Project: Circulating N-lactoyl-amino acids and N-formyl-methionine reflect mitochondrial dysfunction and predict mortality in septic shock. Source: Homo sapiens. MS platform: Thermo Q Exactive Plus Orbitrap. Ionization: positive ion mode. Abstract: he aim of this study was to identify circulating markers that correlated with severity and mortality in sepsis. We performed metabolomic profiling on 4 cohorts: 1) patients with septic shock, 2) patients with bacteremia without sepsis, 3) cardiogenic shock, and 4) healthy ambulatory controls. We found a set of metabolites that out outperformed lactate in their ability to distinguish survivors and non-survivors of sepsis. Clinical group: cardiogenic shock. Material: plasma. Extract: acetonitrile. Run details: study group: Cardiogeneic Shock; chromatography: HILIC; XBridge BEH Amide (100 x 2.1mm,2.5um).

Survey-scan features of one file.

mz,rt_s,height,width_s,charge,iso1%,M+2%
261.065,127,4.9e5,34,-,-,-
402.265,127,4.1e5,19,2,27,-
526.378,127,3.5e5,23,-,-,-
478.312,127,3.1e5,18,-,-,-
785.493,127,3.1e5,22,1,36,-
392.749,127,3.0e5,18,2,54,-
369.222,127,2.7e5,16,-,-,-
72.488,127,2.3e5,13,-,-,-
324.694,127,1.9e5,18,2,42,-
72.041,127,1.6e5,17,-,-,-
478.197,127,1.6e5,31,-,-,-
411.222,127,1.4e5,16,-,-,-
444.777,127,1.3e5,19,-,-,-
77.380,127,1.2e5,18,-,-,-
565.284,127,8.4e4,16,-,-,-
81.824,127,7.1e4,10,-,-,-
302.106,127,6.9e4,12,-,-,-
81.070,127,6.2e4,8,-,-,-
653.336,127,6.0e4,8,-,-,-
462.267,127,5.7e4,28,-,-,-
345.283,128,3.3e5,24,-,-,-
289.248,128,3.0e5,16,-,-,-
340.209,128,1.3e5,17,-,-,-
572.370,128,8.1e4,16,-,-,-
550.387,128,8.0e4,23,-,-,-
567.325,128,7.7e4,16,-,-,-
82.272,128,7.5e4,12,-,-,-
92.037,128,6.5e4,49,-,-,-
529.312,128,6.3e4,16,-,-,-
371.738,128,6.1e4,12,-,-,-
598.266,128,4.8e4,10,-,-,-
326.709,130,8.2e5,18,2,27,-
568.340,130,6.6e5,23,1,37,-
370.736,130,5.9e5,19,2,33,-
467.803,130,5.0e5,22,-,-,-
480.345,130,4.2e5,22,-,-,-
366.264,130,2.5e5,19,-,-,-
333.709,130,1.5e5,17,-,-,-
254.085,130,1.1e5,19,-,-,-
496.370,130,1.1e5,24,-,-,-
